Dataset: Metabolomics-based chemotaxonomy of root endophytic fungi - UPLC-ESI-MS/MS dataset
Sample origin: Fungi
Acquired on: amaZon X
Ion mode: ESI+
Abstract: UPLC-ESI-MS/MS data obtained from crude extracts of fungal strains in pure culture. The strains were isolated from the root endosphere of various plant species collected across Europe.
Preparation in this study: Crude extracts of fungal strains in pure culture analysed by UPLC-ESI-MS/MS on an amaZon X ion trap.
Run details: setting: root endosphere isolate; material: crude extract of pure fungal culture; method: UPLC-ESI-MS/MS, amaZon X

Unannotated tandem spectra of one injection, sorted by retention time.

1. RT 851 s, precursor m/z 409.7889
Ion m/z: 133.142,189.098,217.072,229.098,243.135,257.120,267.115,269.127,282.167,283.113,285.143,286.131,311.169,321.166,339.171,340.226,391.280,392.349
Int.: 6.1,21.4,8.2,10.2,6.4,6.1,8.1,6.3,5.4,21.6,100.0,19.4,6.2,6.8,29.3,6.7,7.9,6.6

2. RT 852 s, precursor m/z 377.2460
Ion m/z: 157.078,158.058,159.140,171.089,183.074,195.115,197.090,209.104,211.113,223.121,236.150,237.135,249.175,251.153,252.156,253.119,293.180,307.199
Int.: 29.5,6.0,10.3,8.8,6.1,10.5,8.5,12.2,5.0,5.3,6.0,6.8,10.6,100.0,22.8,7.1,18.3,5.9

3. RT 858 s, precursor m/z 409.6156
Ion m/z: 183.063,184.144,187.093,189.157,257.098,265.125,269.158,283.142,285.154,286.132,297.184,298.225,311.237,339.204,366.234,391.235,392.390,393.242
Int.: 13.4,11.1,15.3,16.7,18.6,20.6,11.7,54.8,100.0,23.2,12.5,11.6,11.7,30.8,15.3,67.2,26.9,19.5

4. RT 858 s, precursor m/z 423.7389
Ion m/z: 197.166,267.218,269.229,279.199,297.207,298.229,307.194,309.276,310.238,311.233,312.220,313.249,325.238,326.226,335.225,339.259,405.329,406.302
Int.: 4.7,6.8,24.1,4.6,100.0,21.8,4.8,74.8,14.2,80.3,19.1,5.2,33.0,8.0,5.5,8.9,98.3,29.4

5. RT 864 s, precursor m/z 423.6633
Ion m/z: 195.073,269.174,297.196,298.179,309.234,310.222,311.245,312.274,324.339,325.243,378.293,379.312,400.665,401.490,404.326,405.316,406.305,407.245
Int.: 8.1,7.6,100.0,14.7,54.3,23.6,50.8,15.4,8.7,24.7,14.7,9.0,9.8,8.4,15.4,96.8,46.1,13.2

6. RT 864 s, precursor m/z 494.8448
Ion m/z: 242.263,268.252,270.320,271.325,283.007,296.297,297.224,477.471
Int.: 15.7,5.2,100.0,19.4,7.1,37.2,5.5,4.1

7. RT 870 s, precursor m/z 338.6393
Ion m/z: 111.148,121.146,123.048,135.150,149.130,151.138,163.110,177.092,191.112,212.148,219.214,240.233,247.239,254.263,303.277,304.270,321.296,322.330
Int.: 9.4,5.1,6.8,14.2,7.5,7.2,13.9,6.6,6.3,4.9,5.0,6.6,6.0,9.6,84.1,20.6,100.0,18.7

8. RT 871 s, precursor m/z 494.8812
Ion m/z: 270.307,283.091,296.306,297.280,298.270,434.334,476.434,477.241,478.361
Int.: 27.1,4.3,100.0,17.4,6.8,4.4,9.0,4.1,8.9

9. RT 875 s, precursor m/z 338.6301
Ion m/z: 109.138,111.127,135.106,149.155,163.178,177.147,184.163,191.140,212.135,226.151,240.273,254.287,282.353,296.348,303.271,304.290,321.307,322.285
Int.: 8.4,7.8,11.5,12.5,9.1,6.6,6.0,8.1,5.2,4.8,7.1,6.1,6.0,4.5,100.0,21.0,88.5,22.4

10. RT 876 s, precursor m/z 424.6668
Ion m/z: 296.283,297.269,338.363,350.379,351.359,360.423,396.348,406.350,407.352,408.384
Int.: 7.5,5.7,4.0,18.7,5.1,5.1,11.4,100.0,25.3,4.2

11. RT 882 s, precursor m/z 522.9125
Ion m/z: 271.287,296.357,298.359,299.329
Int.: 13.9,11.5,100.0,16.6

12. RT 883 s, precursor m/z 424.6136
Ion m/z: 183.046,184.049,185.060,296.347,297.267,311.240,350.329,360.316,364.371,378.332,381.283,382.241,396.357,405.281,406.363,407.340
Int.: 9.8,9.9,6.5,8.2,9.1,4.9,9.9,5.0,9.1,4.1,18.6,4.7,5.5,8.7,100.0,24.5

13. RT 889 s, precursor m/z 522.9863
Ion m/z: 255.035,269.806,271.293,283.122,296.339,298.310,299.346,310.328,315.237,351.216,366.396,392.264,394.289,399.212,490.261,505.331,506.275,510.019
Int.: 4.1,5.7,11.9,7.5,100.0,92.5,19.1,4.7,5.6,4.8,4.3,6.0,4.2,7.9,4.1,15.6,7.8,4.9

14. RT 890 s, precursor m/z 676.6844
Ion m/z: 218.124,232.117,336.127,337.157,350.199,351.128,354.102,368.209,449.247,463.217,464.250,549.277,550.264,563.281,564.306,565.237
Int.: 10.7,6.5,87.3,13.6,49.9,7.5,11.1,5.7,11.7,28.8,5.1,48.4,10.3,100.0,16.9,5.7

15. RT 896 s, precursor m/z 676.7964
Ion m/z: 218.109,232.109,336.134,337.169,350.147,351.141,354.182,368.271,449.247,463.273,464.185,549.278,550.272,563.281,564.294,565.236
Int.: 9.7,7.5,79.2,17.9,41.6,9.9,10.5,5.7,13.0,28.1,4.2,40.4,12.4,100.0,27.9,5.8

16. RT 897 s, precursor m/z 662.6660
Ion m/z: 218.102,336.167,337.165,338.149,354.152,449.235,450.227,549.280,550.251,551.209
Int.: 11.4,100.0,19.6,4.6,9.6,36.2,6.0,98.0,30.6,5.0

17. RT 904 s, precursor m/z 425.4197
Ion m/z: 149.153,209.084,225.178,239.156,255.084,269.139,295.303,296.131,350.241,360.116,367.426,380.397,389.191,396.397,406.324,407.392,408.353,409.320
Int.: 15.9,16.4,16.8,15.7,23.8,14.5,21.2,16.2,16.3,13.9,26.4,16.3,17.7,19.1,100.0,80.5,38.0,29.7

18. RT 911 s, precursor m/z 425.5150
Ion m/z: 239.016,283.111,296.263,312.192,324.275,365.129,366.288,367.245,378.341,379.311,380.280,382.239,396.333,397.363,398.332,406.338,407.296,408.356
Int.: 7.5,6.5,10.2,6.6,11.7,10.5,9.3,9.1,8.8,13.0,21.8,8.5,100.0,9.8,9.2,45.3,34.9,62.9

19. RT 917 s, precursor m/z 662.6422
Ion m/z: 218.106,336.116,337.156,354.132,449.237,450.240,489.325,549.242,550.275
Int.: 15.9,84.9,15.9,10.9,25.5,9.1,5.9,100.0,20.4

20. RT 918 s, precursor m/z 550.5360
Ion m/z: 296.356,298.354,299.370,378.331,385.321,390.368,391.377,476.317,477.312,478.359,534.421,548.442
Int.: 13.5,52.4,15.9,5.0,10.9,21.9,11.5,100.0,54.0,10.6,4.8,6.1

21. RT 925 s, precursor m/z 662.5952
Ion m/z: 218.090,336.147,337.147,354.156,405.199,449.222,450.243,489.328,490.301,549.263,550.255
Int.: 16.5,92.4,15.3,9.7,4.9,40.4,9.1,12.8,5.3,100.0,21.2

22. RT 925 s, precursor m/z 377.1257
Ion m/z: 157.097,183.075,195.072,197.069,209.042,211.147,223.102,237.177,249.105,250.197,251.146,252.158,253.128,283.234,291.189,293.167,305.225,307.148
Int.: 16.8,16.1,16.7,13.4,28.3,12.8,32.8,14.4,62.6,14.2,100.0,19.4,39.2,13.4,14.5,51.2,17.6,12.5

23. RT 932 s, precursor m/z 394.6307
Ion m/z: 134.075,135.131,282.238,322.249,323.219,324.234
Int.: 100.0,9.9,8.5,26.2,44.7,8.4

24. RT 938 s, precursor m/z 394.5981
Ion m/z: 134.095,135.078,199.071,211.105,251.159,252.230,267.181,268.156,269.153,282.223,308.214,309.183,322.222,323.216,324.251,335.234
Int.: 100.0,11.7,4.2,4.5,5.0,4.1,11.0,37.2,22.3,6.9,4.6,5.5,27.3,38.2,10.8,5.6

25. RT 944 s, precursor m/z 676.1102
Ion m/z: 218.094,232.098,236.106,336.153,337.161,338.133,350.170,351.203,354.154,368.195,449.218,463.244,464.261,549.271,550.255,563.316,564.243,565.251
Int.: 13.0,7.5,4.1,100.0,12.9,4.1,57.3,9.9,9.3,5.4,20.4,29.4,7.4,38.3,8.2,86.8,17.7,4.3

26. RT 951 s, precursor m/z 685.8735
Ion m/z: 196.072,214.111,427.291,489.248,515.125,619.315,640.321,641.310,642.275,668.294,669.222
Int.: 15.4,4.1,11.2,4.2,4.3,4.8,100.0,36.2,10.5,10.9,5.6

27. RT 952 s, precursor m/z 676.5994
Ion m/z: 218.056,232.127,336.133,337.140,350.146,351.188,354.141,368.172,449.267,463.209,464.268,549.270,550.253,563.268,564.219,565.260
Int.: 10.2,10.5,100.0,21.9,48.4,11.6,10.4,4.3,16.2,28.6,5.0,52.5,10.4,84.4,20.0,4.3

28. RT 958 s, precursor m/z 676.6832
Ion m/z: 218.075,232.125,236.060,336.147,337.100,350.167,351.183,354.165,368.199,449.246,463.250,549.224,550.199,563.285,564.296,631.390
Int.: 10.1,9.0,5.0,84.8,13.2,42.6,11.5,13.5,4.1,18.4,33.1,41.3,9.7,100.0,21.5,4.3

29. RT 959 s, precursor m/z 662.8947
Ion m/z: 218.112,336.158,337.149,354.188,449.249,450.219,549.256,550.237,551.231,607.294
Int.: 13.0,90.8,20.7,7.9,36.9,9.3,100.0,23.8,22.9,15.4

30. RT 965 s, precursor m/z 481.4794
Ion m/z: 325.183,355.209,356.165,453.243,462.412
Int.: 17.1,100.0,26.2,4.6,4.8
